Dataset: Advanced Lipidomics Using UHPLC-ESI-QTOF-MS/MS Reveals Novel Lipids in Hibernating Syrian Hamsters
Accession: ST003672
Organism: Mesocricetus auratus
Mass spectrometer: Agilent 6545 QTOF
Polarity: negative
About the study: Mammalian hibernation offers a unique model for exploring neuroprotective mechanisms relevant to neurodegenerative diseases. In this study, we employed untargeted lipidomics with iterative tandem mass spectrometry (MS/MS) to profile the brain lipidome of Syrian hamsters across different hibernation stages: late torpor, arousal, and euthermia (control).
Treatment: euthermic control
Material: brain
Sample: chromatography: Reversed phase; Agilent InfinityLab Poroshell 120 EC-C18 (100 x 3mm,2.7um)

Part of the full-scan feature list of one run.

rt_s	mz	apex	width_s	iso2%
218	377.305	1.2e3	3	-
218	670.331	9.6e2	4	-
219	588.327	1.4e3	4	-
219	102.974	8.4e2	7	-
220	154.947	9.1e2	47	-
221	391.261	1.0e3	4	-
221	469.006	1.0e3	12	-
221	514.323	7.8e2	23	-
221	158.938	9.7e2	11	-
221	375.290	9.6e2	5	-
222	449.286	7.3e2	5	-
222	1006.009	1.2e3	23	-
223	157.123	2.7e3	4	-
225	223.027	5.1e3	3	16
225	313.077	3.7e3	3	13
225	239.060	2.7e3	3	-
225	165.040	1.7e3	3	-
225	297.047	1.0e3	4	-
225	645.130	9.3e2	3	-
225	149.009	8.0e2	3	-
225	399.322	2.8e3	4	-
228	405.336	9.2e2	4	-
229	169.983	1.0e3	25	-
229	496.340	7.4e2	3	-
231	593.019	1.5e3	37	-
231	170.969	8.1e2	38	-
232	415.282	8.7e2	3	-
233	546.317	1.6e3	4	-
233	628.320	9.5e2	3	-
235	157.123	4.9e3	4	-
235	551.011	9.6e2	29	-
235	441.321	9.0e2	8	-
236	110.007	1.2e3	32	-
236	363.291	1.2e3	2	-
236	321.279	1.0e3	4	-
237	351.232	2.1e3	3	-
238	627.556	3.9e3	3	-
238	368.241	3.3e3	4	-
238	379.252	3.1e3	4	-
238	473.265	1.5e3	4	-
238	423.226	8.4e2	4	-
238	959.517	7.2e2	4	-
239	611.276	5.1e3	5	9
239	671.520	4.8e3	3	10
239	691.553	4.7e3	5	21
239	703.573	4.0e3	4	21
239	753.523	3.3e3	3	11
239	1204.265	3.2e3	4	12
239	349.273	2.3e3	5	-
239	693.277	2.2e3	5	-
239	487.261	2.0e3	4	34
239	569.266	2.0e3	5	47
239	555.264	1.5e3	5	-
239	917.526	1.4e3	3	-
239	479.372	1.1e3	4	-
239	341.222	1.1e3	4	-
239	622.515	9.4e2	4	-
239	637.272	7.9e2	5	-
239	495.335	7.8e2	5	-
239	390.264	7.5e2	6	-
239	1059.774	7.2e2	2	-
239	391.261	3.1e3	5	-
239	689.557	3.0e3	4	-
239	835.526	2.7e3	3	-
239	421.298	2.4e3	4	56
239	509.431	2.3e3	5	-
239	735.267	1.5e3	6	-
239	405.260	1.4e3	6	-
239	393.267	1.4e3	4	71
239	651.268	1.1e3	5	87
239	817.270	1.0e3	7	-
239	383.186	9.6e2	4	-
239	450.245	7.8e2	3	-
239	323.256	7.2e2	3	-
240	409.277	2.4e3	11	-
240	393.336	9.4e2	5	-
240	493.339	9.1e2	3	-
240	541.368	7.7e2	3	-
240	610.577	1.6e3	3	-
242	407.281	2.0e3	14	-
243	373.295	3.9e3	3	-
243	441.299	8.1e2	2	-
244	519.292	8.8e2	33	-
244	455.337	7.2e2	3	-
245	419.352	1.4e3	4	-
245	715.572	7.4e2	4	-
246	473.286	2.7e3	4	-
246	407.269	2.5e3	2	-
246	369.300	1.8e3	32	-
246	555.287	1.7e3	4	-
246	717.569	9.8e2	4	-
246	491.358	1.8e3	4	-
246	637.290	1.2e3	3	-
246	394.257	9.1e2	3	-
246	417.277	7.2e2	4	-
247	517.298	1.2e3	9	-
247	412.343	3.0e3	4	-
247	174.953	9.0e2	19	-
248	357.290	8.7e2	3	-
248	405.336	7.6e2	4	-
